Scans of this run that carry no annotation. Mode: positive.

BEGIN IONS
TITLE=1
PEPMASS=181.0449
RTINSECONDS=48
181.048 100
159.969 32
137.067 21
179.007 16
131.974 16
115.940 14
97.967 13
153.145 10
END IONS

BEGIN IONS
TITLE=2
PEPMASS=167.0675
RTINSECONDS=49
167.064 100
90.059 11
162.007 11
143.977 10
121.097 8
105.029 8
148.987 7
END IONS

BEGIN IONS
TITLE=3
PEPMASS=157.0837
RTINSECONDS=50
157.085 100
141.060 6
129.096 5
125.008 5
109.072 4
128.958 1
END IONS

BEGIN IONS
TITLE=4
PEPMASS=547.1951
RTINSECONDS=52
337.103 100
338.097 17
233.078 16
413.276 2
115.003 2
234.080 2
END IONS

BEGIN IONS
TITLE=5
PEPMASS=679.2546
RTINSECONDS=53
365.134 100
337.105 55
366.139 21
338.108 10
367.130 5
END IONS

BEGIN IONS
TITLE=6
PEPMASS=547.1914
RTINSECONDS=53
337.104 100
338.101 16
233.079 11
234.091 3
365.133 2
383.125 2
388.084 2
338.016 2
319.947 2
END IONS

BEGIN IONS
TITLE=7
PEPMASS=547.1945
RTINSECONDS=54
337.103 100
233.081 18
338.103 12
234.083 8
157.083 4
149.029 3
191.058 3
257.005 3
107.053 2
158.085 2
187.039 2
366.084 2
END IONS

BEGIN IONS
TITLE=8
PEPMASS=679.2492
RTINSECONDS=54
365.134 100
337.104 52
366.134 23
338.110 11
366.093 4
367.140 4
339.113 4
337.013 4
243.107 3
367.061 2
364.943 2
366.030 2
END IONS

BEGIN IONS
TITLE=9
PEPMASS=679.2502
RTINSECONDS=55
365.133 100
337.103 52
366.142 22
338.092 4
367.146 3
339.107 2
337.022 2
442.958 2
END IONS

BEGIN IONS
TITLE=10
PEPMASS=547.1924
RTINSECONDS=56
337.099 100
233.077 15
338.110 14
337.014 8
338.024 6
234.082 5
339.120 5
336.984 5
197.053 4
105.008 3
403.124 3
234.061 3
365.133 3
413.269 3
293.084 3
303.107 3
217.088 3
242.937 3
417.074 3
339.097 3
533.202 2
233.029 2
169.087 2
338.709 2
273.087 2
414.091 2
END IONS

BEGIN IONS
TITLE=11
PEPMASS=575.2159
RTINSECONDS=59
365.134 100
337.105 86
261.106 72
338.105 33
366.141 25
365.091 16
233.087 13
337.030 12
326.840 7
259.094 6
177.046 6
362.867 6
375.191 5
429.272 5
433.326 5
335.210 5
357.176 5
366.039 4
367.145 4
331.340 4
339.221 4
321.012 4
264.237 4
339.116 4
527.031 3
381.045 3
538.290 3
397.106 3
END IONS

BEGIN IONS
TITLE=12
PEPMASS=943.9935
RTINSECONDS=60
943.996 100
903.836 12
515.124 8
408.889 7
549.035 7
770.055 6
372.983 6
924.898 6
633.301 5
390.978 5
663.362 5
569.669 4
759.196 4
454.910 3
789.974 3
599.273 2
END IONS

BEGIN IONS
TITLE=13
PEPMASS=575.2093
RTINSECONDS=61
365.135 100
337.106 98
261.109 32
233.081 16
338.112 14
337.041 13
366.140 12
262.099 9
366.108 9
314.171 5
338.069 5
234.174 4
293.081 4
217.062 4
263.106 4
365.047 4
449.194 4
368.114 3
339.351 3
279.068 3
391.134 3
413.130 3
365.011 3
405.083 3
480.866 3
545.171 3
382.066 3
336.992 2
END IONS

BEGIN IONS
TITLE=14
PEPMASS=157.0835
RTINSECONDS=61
157.086 100
95.080 23
147.968 20
110.070 4
END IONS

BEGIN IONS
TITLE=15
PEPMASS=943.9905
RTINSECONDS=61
943.980 100
551.913 11
739.159 10
677.966 9
706.917 9
518.964 8
321.984 7
901.983 7
404.924 7
281.097 7
574.851 7
350.935 6
941.332 6
687.122 6
637.330 5
740.723 5
306.865 4
411.295 4
741.880 4
292.264 4
582.655 4
663.783 3
907.139 3
END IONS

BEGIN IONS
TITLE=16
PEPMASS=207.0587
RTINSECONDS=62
207.060 100
105.034 29
195.037 25
99.043 20
162.136 17
196.962 6
END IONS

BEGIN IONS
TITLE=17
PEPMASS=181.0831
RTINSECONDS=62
181.084 100
153.041 18
159.967 15
158.974 12
143.005 11
END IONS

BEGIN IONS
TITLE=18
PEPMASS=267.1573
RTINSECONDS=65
267.155 100
105.034 21
241.025 7
251.033 6
END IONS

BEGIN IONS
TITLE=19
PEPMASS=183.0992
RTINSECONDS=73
183.095 100
159.959 19
97.966 6
113.960 6
95.086 5
139.016 3
END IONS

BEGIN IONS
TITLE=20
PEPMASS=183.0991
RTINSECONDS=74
183.098 100
159.968 14
159.945 3
167.106 3
167.070 2
177.982 2
90.947 2
97.065 2
81.044 2
133.163 2
131.972 1
97.966 1
116.002 1
141.946 1
169.066 1
END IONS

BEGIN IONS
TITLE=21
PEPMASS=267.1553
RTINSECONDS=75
149.056 100
95.091 89
198.945 80
191.101 76
242.010 71
126.095 70
96.089 67
134.946 67
264.053 57
195.112 49
265.246 37
248.248 36
251.164 24
END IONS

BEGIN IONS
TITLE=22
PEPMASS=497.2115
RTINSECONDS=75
337.102 100
338.109 38
261.107 17
337.032 14
365.129 7
239.087 7
344.083 6
451.472 5
339.125 5
267.043 5
338.038 5
336.997 4
247.090 4
281.136 4
456.727 4
339.196 4
185.121 4
331.039 4
387.111 3
340.116 3
323.143 3
339.093 3
364.666 3
178.992 2
307.019 2
365.075 2
END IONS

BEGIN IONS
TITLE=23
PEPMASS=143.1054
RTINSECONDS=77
143.105 100
125.075 10
125.103 10
107.092 9
84.957 7
97.104 7
98.088 7
125.087 7
109.066 6
126.098 6
107.076 4
126.996 2
END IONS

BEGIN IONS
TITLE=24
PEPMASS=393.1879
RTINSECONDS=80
233.078 100
233.039 17
183.096 12
234.084 9
234.046 7
234.996 6
233.007 5
253.076 5
232.066 4
253.053 4
235.067 4
371.184 4
145.024 4
291.187 4
337.104 4
365.223 4
377.156 4
205.034 3
330.183 3
327.069 3
326.163 3
179.052 2
327.142 2
232.859 2
234.838 2
END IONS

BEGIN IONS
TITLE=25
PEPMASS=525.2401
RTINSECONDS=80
365.134 100
366.133 36
233.077 12
338.074 10
338.111 9
341.144 7
164.911 7
244.103 7
337.099 6
150.070 5
183.074 5
311.245 5
237.047 5
312.978 5
243.100 5
433.458 4
523.285 4
367.151 4
365.014 4
385.069 4
357.235 4
368.157 4
411.190 4
522.145 4
481.313 3
365.057 3
366.005 3
509.158 2
END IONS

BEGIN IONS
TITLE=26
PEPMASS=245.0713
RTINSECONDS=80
217.078 100
199.071 68
218.079 47
208.078 45
239.045 44
173.088 39
185.096 16
199.048 10
END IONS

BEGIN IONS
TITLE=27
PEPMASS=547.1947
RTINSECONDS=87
337.104 100
338.117 23
337.043 13
233.081 11
234.082 10
233.061 8
338.051 7
337.156 6
231.072 5
336.973 5
103.988 4
160.977 4
261.114 4
413.134 3
389.057 3
244.020 3
387.035 3
427.232 3
324.987 3
366.128 3
337.980 3
338.206 3
521.314 3
515.924 3
415.138 3
339.100 2
385.234 2
322.880 2
337.670 2
391.019 2
END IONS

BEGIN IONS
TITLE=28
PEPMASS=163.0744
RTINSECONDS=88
105.034 100
163.072 85
153.052 11
END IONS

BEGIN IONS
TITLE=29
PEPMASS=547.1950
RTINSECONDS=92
337.104 100
338.105 22
233.082 16
233.046 4
407.069 4
339.111 3
336.920 3
233.004 3
365.139 3
540.686 3
340.113 2
239.000 2
387.008 2
343.001 2
335.180 2
429.104 2
END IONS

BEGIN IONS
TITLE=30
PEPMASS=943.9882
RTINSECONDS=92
943.999 100
789.916 10
536.085 6
565.946 5
585.013 4
273.026 3
233.072 3
616.726 3
933.926 2
END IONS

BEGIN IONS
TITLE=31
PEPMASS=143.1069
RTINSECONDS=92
97.102 100
83.087 89
125.086 77
115.034 67
107.069 42
END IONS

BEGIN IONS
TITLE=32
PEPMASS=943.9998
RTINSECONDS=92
943.995 100
195.068 14
721.032 14
916.513 12
331.122 12
371.097 12
337.095 12
564.931 9
496.036 9
634.257 7
565.947 7
593.049 7
526.895 6
454.930 5
575.179 4
END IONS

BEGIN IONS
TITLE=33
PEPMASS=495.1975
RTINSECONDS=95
337.106 100
338.078 27
338.106 26
339.102 14
338.132 13
337.043 9
339.066 8
181.032 8
233.068 6
169.038 6
337.012 5
169.063 5
187.031 5
447.246 4
274.157 4
355.197 3
382.106 2
END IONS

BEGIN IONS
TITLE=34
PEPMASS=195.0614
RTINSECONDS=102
195.059 100
190.986 15
177.046 15
115.999 10
END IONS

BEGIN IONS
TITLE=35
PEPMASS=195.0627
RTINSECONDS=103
195.060 100
108.056 2
END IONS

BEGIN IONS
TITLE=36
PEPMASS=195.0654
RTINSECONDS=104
105.032 100
160.989 97
119.080 84
89.062 16
END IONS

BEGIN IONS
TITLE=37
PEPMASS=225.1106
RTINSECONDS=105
127.119 100
99.040 98
127.077 80
139.061 78
207.139 73
167.039 53
106.864 46
END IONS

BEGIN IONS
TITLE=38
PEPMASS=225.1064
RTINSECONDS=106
225.106 100
127.112 35
96.050 32
109.103 27
207.170 24
205.028 24
167.074 21
209.124 19
105.030 18
169.039 17
146.946 8
END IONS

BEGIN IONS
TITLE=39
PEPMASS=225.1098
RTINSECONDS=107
225.110 100
149.093 12
201.008 10
155.110 10
209.160 9
207.100 7
END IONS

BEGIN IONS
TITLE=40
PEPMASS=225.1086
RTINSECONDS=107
164.969 100
207.096 94
123.086 83
191.098 76
221.071 65
184.930 58
198.961 53
199.120 37
END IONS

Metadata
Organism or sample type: Homo sapiens
MS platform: maXis
Study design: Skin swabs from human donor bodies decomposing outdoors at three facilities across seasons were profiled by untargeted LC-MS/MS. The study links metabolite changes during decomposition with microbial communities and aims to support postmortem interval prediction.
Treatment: decomposition of donor body outdoors
Extract: 80% methanol
Material: skin swab
Clinical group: deceased
Method: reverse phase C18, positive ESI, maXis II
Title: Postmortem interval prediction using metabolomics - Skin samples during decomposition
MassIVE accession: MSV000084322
